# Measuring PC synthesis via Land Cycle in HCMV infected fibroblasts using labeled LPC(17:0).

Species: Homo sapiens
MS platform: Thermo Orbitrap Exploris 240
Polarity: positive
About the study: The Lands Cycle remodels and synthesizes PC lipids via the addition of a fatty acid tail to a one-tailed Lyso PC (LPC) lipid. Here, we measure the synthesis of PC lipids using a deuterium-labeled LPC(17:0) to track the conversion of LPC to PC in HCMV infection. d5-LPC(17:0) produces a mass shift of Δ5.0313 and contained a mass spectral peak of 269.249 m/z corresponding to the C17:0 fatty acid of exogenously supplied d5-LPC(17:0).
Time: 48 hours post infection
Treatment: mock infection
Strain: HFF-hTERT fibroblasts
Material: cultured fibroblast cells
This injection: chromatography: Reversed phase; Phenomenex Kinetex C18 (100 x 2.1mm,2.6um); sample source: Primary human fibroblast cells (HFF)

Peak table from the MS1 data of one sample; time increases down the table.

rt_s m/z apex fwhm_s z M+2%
456 1558.0830 4.7e5 4 - -
456 806.5085 4.4e5 4 - -
456 817.5916 4.4e5 16 - -
456 830.6372 3.0e5 9 - -
456 624.6535 2.7e5 10 - -
457 785.0848 5.3e5 6 - -
457 520.3631 4.7e5 12 - -
457 1577.1328 4.6e5 5 - -
458 1556.1537 4.1e5 6 - -
458 814.6110 2.7e5 6 - -
459 843.5920 6.2e5 14 - -
459 815.5610 3.0e5 18 - -
460 893.5585 5.0e5 6 1 -
460 864.5710 5.2e5 6 - -
461 780.5890 6.4e5 13 - -
461 676.5267 6.3e5 8 - -
461 825.5585 5.7e5 12 - -
461 624.6396 4.4e5 3 - -
461 1596.1931 3.8e5 6 - -
461 732.6088 3.7e5 7 - -
461 1512.1330 3.5e5 6 - -
461 848.6146 2.8e5 17 - -
461 868.6040 2.2e5 8 - -
462 866.5399 4.8e5 10 - -
462 834.5222 3.6e5 22 - -
463 1200.7764 6.1e5 4 1 -
463 641.5458 5.6e5 5 - -
463 1116.7758 3.9e5 4 1 -
463 747.5102 3.8e5 4 - -
463 606.5535 3.0e5 5 - -
463 837.5446 2.8e5 26 - -
463 868.5454 2.7e5 6 - -
463 597.5091 2.5e5 3 - -
463 849.5584 1.9e5 6 - -
463 733.5930 6.9e5 14 - -
463 635.4641 6.4e5 8 - -
463 1172.7419 5.8e5 4 - -
463 1488.1353 5.8e5 5 1 62
463 561.5236 5.1e5 6 - -
463 756.5894 4.0e5 15 - -
463 1513.1383 3.4e5 5 - -
464 1404.0784 3.6e5 3 - -
464 740.4985 3.1e5 4 - -
464 781.5926 2.5e5 11 - -
465 821.5861 5.7e5 10 - -
465 792.5645 5.4e5 18 - -
465 900.5687 4.9e5 7 - -
465 636.5919 3.1e5 7 - -
465 690.5424 2.6e5 11 - -
466 791.5758 2.6e5 14 - -
466 839.5604 2.3e5 11 - -
466 251.1642 1.7e5 6 - -
467 742.5351 3.8e5 5 - -
467 831.6349 2.9e5 5 - -
467 881.5585 1.9e5 3 - -
468 858.5970 7.0e5 12 1 -
468 804.6315 4.0e5 6 - -
468 502.2927 2.7e5 4 - -
468 502.4099 2.6e5 15 - -
468 572.4881 2.5e5 21 - -
468 840.5247 2.2e5 6 - -
468 705.5903 2.0e5 10 - -
468 781.6182 3.7e5 9 - -
468 886.6303 3.0e5 14 1 -
468 773.5254 2.9e5 6 - -
469 782.6052 5.6e5 22 1 -
469 820.5216 4.2e5 5 - -
469 1110.7860 4.1e5 3 - -
469 832.2392 2.5e5 15 - -
470 1182.7843 3.5e5 4 1 -
470 845.6081 3.4e5 20 - -
470 1160.8007 3.3e5 5 - -
471 777.6077 6.3e5 12 - -
471 600.5193 5.9e5 11 1 -
471 763.5306 1.5e5 11 - -
471 531.4446 4.2e5 9 - -
471 790.5147 2.9e5 6 1 -
471 782.6207 2.6e5 6 - -
471 1505.1132 2.4e5 5 - -
471 551.5031 1.5e5 6 - -
472 1356.9098 4.5e5 3 - -
472 1544.1004 4.3e5 4 1 -
472 485.2726 2.0e5 7 - -
472 835.6674 2.0e5 6 - -
472 846.5966 1.8e5 6 - -
473 1520.1024 6.0e5 5 1 -
473 847.6885 5.5e5 6 1 -
473 667.6707 5.4e5 3 - -
473 530.5294 3.2e5 3 - -
473 437.2726 2.8e5 14 - -
473 592.5468 2.7e5 3 - -
473 802.5752 2.4e5 8 - -
473 1548.1322 1.6e5 5 - -
474 844.6051 6.4e5 23 - -
474 784.5244 6.0e5 6 1 -
474 814.5315 5.7e5 5 1 -
474 806.6045 1.8e5 12 - -
474 830.5209 1.7e5 5 - -
475 808.6650 4.2e5 4 - -
475 850.5704 2.3e5 15 - -
475 479.3196 2.0e5 23 - -
475 749.7120 1.8e5 5 - -
475 1148.8019 6.3e5 4 1 -
475 1170.7839 4.6e5 4 1 -
475 830.6470 3.6e5 5 - -
475 772.6106 3.5e5 7 - -
475 858.5201 3.3e5 9 - -
475 563.4641 3.3e5 4 - -
475 558.5087 3.2e5 3 - -
475 763.7277 2.9e5 5 - -
475 642.6023 2.7e5 5 - -
475 380.3522 2.7e5 7 - -
476 523.4720 4.8e5 4 - -
476 235.1692 2.0e5 61 - -
476 464.2641 1.4e5 6 - -
477 717.5617 5.1e5 10 - -
477 523.5196 4.7e5 4 - -
477 840.5476 2.5e5 4 - -
477 864.5703 2.4e5 14 - -
477 624.6406 1.9e5 6 - -
477 884.6125 1.8e5 7 - -
477 624.2356 1.6e5 12 - -
478 850.6302 3.6e5 14 - -
478 738.5404 2.8e5 10 - -
478 919.5746 2.4e5 13 - -
479 901.6366 2.8e5 10 - -
479 852.5689 2.6e5 8 - -
479 822.5380 2.6e5 5 1 -
479 425.1743 1.4e5 3 - -
479 761.6528 5.7e5 8 1 -
479 902.5839 4.1e5 12 1 -
479 837.6631 1.5e5 6 - -
480 568.3629 2.7e5 27 - -
480 816.5478 2.3e5 10 - -
481 807.5711 4.1e5 7 - -
481 872.5672 3.7e5 13 - -
481 818.6453 3.6e5 6 - -
481 823.0980 2.7e5 9 - -
481 866.5872 2.5e5 29 - -
481 799.6301 2.2e5 4 - -
481 808.6212 2.2e5 19 - -
481 617.5125 2.1e5 6 - -
481 764.5569 1.7e5 5 - -
482 821.6239 7.1e5 27 2 -
482 814.6758 6.4e5 10 - -
482 743.5760 3.0e5 7 - -
482 804.5884 2.9e5 11 - -
482 718.6333 2.9e5 6 - -
482 841.6395 2.6e5 11 - -
482 831.6939 2.5e5 14 1 -
482 550.5557 2.2e5 3 - -
482 930.5453 2.1e5 13 - -
482 841.5763 2.1e5 7 - -
482 807.5900 1.9e5 6 - -
483 568.5660 7.0e5 4 - -
483 868.5552 6.2e5 14 1 37
483 589.4798 4.1e5 6 - -
483 584.5246 3.5e5 5 - -
483 634.5402 3.3e5 6 - -
483 940.5547 3.2e5 11 - -
483 639.4954 2.3e5 5 - -
483 886.5709 2.3e5 4 - -
483 586.4522 1.7e5 8 - -
483 785.6252 1.7e5 20 - -
483 756.5798 4.4e5 5 - -
483 668.6184 3.8e5 6 - -
483 832.6515 2.7e5 10 - -
483 419.3155 2.0e5 12 - -
483 536.1654 2.0e5 5 - -
483 873.5708 1.7e5 11 - -
484 888.6464 5.8e5 15 1 -
484 758.6049 5.0e5 26 1 -
484 1576.2245 3.8e5 6 - -
484 946.5720 3.7e5 11 - -
484 549.4873 3.6e5 6 - -
484 520.3630 2.8e5 29 - -
484 1578.2315 2.0e5 4 - -
484 780.5505 1.9e5 6 - -
484 912.6465 1.5e5 10 - -
484 579.4018 1.5e5 27 - -
485 704.5581 5.2e5 7 1 -
485 823.6018 4.7e5 14 - -
485 862.5706 4.6e5 5 1 -
485 734.6057 4.4e5 14 - -
485 600.5711 2.7e5 3 - -
485 502.2927 1.7e5 11 - -
485 537.5350 1.3e5 4 - -
486 1153.8274 6.7e5 2 1 -
486 1202.7913 6.4e5 4 1 -
486 1184.7793 5.7e5 5 - -
486 1174.7576 4.4e5 3 1 -
486 1119.7948 1.6e5 3 - -
486 819.5920 1.6e5 6 - -
486 727.5435 1.2e5 6 - -
487 828.5759 2.3e5 15 - -
488 817.6407 6.7e5 16 - -
488 837.6830 5.2e5 10 1 -
488 868.6028 1.9e5 19 - -
488 1008.5423 1.5e5 11 - -
488 380.3523 1.3e5 7 - -
488 581.5611 3.8e5 4 - -
488 682.6813 3.7e5 3 - -
488 784.6213 2.9e5 20 - -
488 904.6001 2.3e5 14 - -
488 845.6078 2.0e5 13 - -
488 824.5534 1.9e5 16 - -
488 462.2655 1.0e5 7 - -
489 610.5402 3.6e5 8 - -
489 778.5885 1.9e5 4 - -
489 762.5276 1.9e5 14 - -
489 921.5899 1.4e5 11 - -
489 310.3103 1.0e5 5 - -
490 799.5407 3.1e5 4 - -
490 615.4955 2.8e5 9 - -
490 888.5860 2.6e5 7 - -
490 828.6366 2.5e5 19 - -
490 761.7121 2.4e5 5 - -
490 736.5059 2.0e5 3 - -
490 603.5343 1.6e5 5 - -
490 817.5764 1.4e5 11 - -
490 846.6354 1.2e5 9 - -
491 766.6544 7.1e5 3 1 -
491 774.5372 6.4e5 5 1 -
491 652.6710 5.0e5 4 1 -
491 846.6207 4.1e5 19 - -
491 848.6132 1.6e5 11 - -
491 850.5531 1.3e5 10 - -
491 650.6076 1.0e5 3 - -
491 521.3663 8.5e4 8 - -
492 694.6337 3.1e5 6 - -
492 587.5482 2.5e5 3 - -
492 835.5249 1.4e5 11 - -
492 634.5400 1.2e5 4 - -
492 537.4874 1.2e5 5 - -
492 818.6445 1.1e5 6 - -
492 783.6082 1.7e5 8 - -
492 702.5426 1.4e5 13 - -
492 825.5577 1.1e5 6 - -
493 802.5713 4.7e5 10 1 -
493 630.6179 2.6e5 4 - -
493 611.1836 2.5e5 25 1 -
493 771.6368 2.3e5 5 - -
493 761.6229 2.2e5 12 - -
493 575.5030 1.9e5 6 1 -
493 616.4992 1.4e5 4 - -
493 278.2453 1.3e5 9 - -
493 648.6287 1.1e5 6 - -
493 702.6597 9.3e4 8 - -
493 780.5516 8.7e4 15 - -
494 911.8005 6.3e5 4 1 -
494 842.5634 3.9e5 6 1 -
494 1139.8202 3.1e5 3 - -
494 848.6363 3.1e5 6 1 -
494 876.6692 2.9e5 3 1 -
494 859.6627 1.4e5 5 - -
494 341.2684 1.2e5 7 - -
494 800.5540 1.1e5 4 - -
494 494.4112 1.1e5 5 - -
494 610.4096 1.0e5 5 - -
494 424.2176 9.4e4 6 - -
494 864.5711 7.8e4 6 - -
494 464.3735 7.8e4 4 - -
495 858.6588 1.6e5 3 - -
495 1161.8029 1.4e5 3 - -
495 834.2377 1.2e5 10 - -
495 824.1067 9.5e4 6 - -
496 822.6361 6.7e5 17 - -
496 760.6206 3.6e5 18 - -
496 853.6491 2.1e5 12 - -
496 847.6236 2.0e5 19 - -
496 886.6283 1.4e5 10 - -
496 815.5618 1.1e5 21 - -
496 824.6410 9.8e4 5 - -
496 825.6834 5.7e5 10 1 20
496 872.6365 2.5e5 23 - -
497 824.6146 4.7e5 11 - -
497 778.5720 3.9e5 10 - -
497 682.6336 1.4e5 4 - -
497 914.6619 1.3e5 16 - -
497 846.5968 1.2e5 3 - -
497 603.4957 9.9e4 5 - -
497 517.4464 8.7e4 10 - -
498 877.6362 2.6e5 6 1 -
498 1172.7995 1.9e5 6 1 -
498 660.5558 1.8e5 3 - -
498 453.2247 9.6e4 5 - -
499 762.5888 3.4e5 15 - -
499 1150.8172 2.2e5 5 1 -
499 823.1305 2.1e5 10 1 -
499 720.6495 2.1e5 6 - -
499 780.6338 1.6e5 6 - -
499 626.5865 1.4e5 10 - -
499 660.6138 9.4e4 11 - -
500 852.6451 4.6e5 14 - -
500 786.6806 4.0e5 3 - -
500 823.6389 3.9e5 19 - -
500 808.6634 3.5e5 4 1 -
500 971.6395 2.9e5 12 - -
500 823.1588 1.9e5 6 - -
500 869.6055 1.2e5 15 - -
500 1000.7644 4.8e5 3 - -
500 636.5557 3.8e5 7 1 -
500 839.6789 3.8e5 9 1 -
500 601.5198 2.5e5 6 1 -
500 641.5109 2.2e5 7 - -
500 776.6043 1.5e5 10 - -
500 1211.0364 1.4e5 4 - -
500 426.3193 1.3e5 6 - -
500 933.6325 1.3e5 11 1 -
501 576.5711 6.4e5 5 1 -
501 641.5458 5.9e5 5 - -
501 1215.9911 5.6e5 4 1 -
501 636.5921 5.5e5 5 1 -
501 203.0811 4.4e5 11 - -
501 796.5824 4.4e5 8 1 -
501 693.5632 3.8e5 4 - -
501 597.5086 3.6e5 4 - -
501 688.6078 2.6e5 5 - -
501 616.5632 2.5e5 4 - -
501 965.6227 1.8e5 10 1 -
501 687.4775 1.6e5 5 - -
501 873.6393 1.5e5 19 - -
501 818.5629 1.3e5 6 - -
502 904.6554 6.2e5 13 - -
502 920.6423 4.3e5 12 1 26
502 594.5818 3.4e5 4 1 -
502 830.7064 1.4e5 3 - -
502 1244.0224 1.4e5 3 - -
502 762.5270 1.1e5 10 - -
502 674.5043 9.5e4 30 - -
503 836.1661 4.4e5 8 1 -
503 812.6964 4.2e5 3 - -
503 897.6353 3.0e5 14 1 -
503 834.6778 2.6e5 4 - -
503 772.7019 1.5e5 3 - -
503 737.7119 1.3e5 4 - -
503 867.1524 1.2e5 4 - -
503 878.6595 9.5e4 16 - -
503 881.6580 8.2e4 7 - -
504 663.4956 6.0e5 5 1 -
504 851.6386 4.6e5 10 - -
504 724.6443 3.5e5 3 1 -
504 806.6048 2.9e5 8 1 -
504 669.5772 2.7e5 3 - -
504 560.4790 1.4e5 23 - -
504 724.5270 1.4e5 5 - -
504 749.5872 1.0e5 4 - -
504 228.9655 7.6e4 5 - -
504 773.5877 7.4e4 13 - -
505 820.6630 5.3e5 4 1 -
505 890.6617 5.1e5 14 1 -
505 798.6806 4.9e5 5 1 -
505 893.6232 4.7e5 11 1 -
505 905.6584 2.4e5 10 - -
505 806.6496 2.3e5 5 - -
505 828.5873 1.7e5 5 - -
505 203.0855 1.5e5 11 - -
505 972.6432 1.4e5 12 - -
505 467.2210 8.9e4 15 - -
505 961.6104 8.7e4 11 - -
505 393.2910 8.3e4 18 - -
505 644.5844 8.2e4 9 - -
505 313.2736 3.9e5 6 - -
505 722.7210 1.4e5 6 - -
505 628.5870 1.3e5 4 - -
505 844.5787 1.3e5 7 - -
505 225.1961 6.2e4 8 - -
506 822.5978 3.4e5 8 1 -
506 607.4696 2.7e5 5 - -
506 824.6964 2.4e5 3 - -
506 656.6184 2.1e5 5 - -
506 844.6649 1.8e5 5 - -
506 536.1654 1.1e5 29 - -
506 750.5424 8.1e4 6 - -
506 668.6183 7.5e4 6 - -
506 762.6234 6.9e4 13 - -
507 652.6710 3.7e5 3 - -
507 716.6755 3.0e5 4 - -
507 637.5373 2.4e5 2 - -
507 846.6779 1.8e5 4 - -
507 341.3049 9.1e4 6 - -
507 448.2692 9.1e4 9 - -
507 792.5880 7.4e4 10 - -
507 866.6025 7.3e4 6 1 -
508 763.7278 6.6e5 5 1 -
508 721.7176 2.1e5 7 - -
508 749.7119 1.7e5 5 - -
508 1039.6278 9.1e4 12 - -
508 786.6356 7.9e4 11 - -
508 614.5714 7.8e4 4 - -
508 396.3320 6.7e4 11 - -
509 684.5894 4.8e5 5 1 -
509 380.3522 2.7e5 6 - -
509 756.6340 2.3e5 5 1 -
509 579.5344 1.7e5 6 1 -
509 648.6285 1.5e5 3 - -
509 619.5269 1.1e5 6 - -
509 467.2621 9.0e4 23 - -
509 827.5729 7.6e4 8 - -
509 698.6650 7.6e4 3 - -
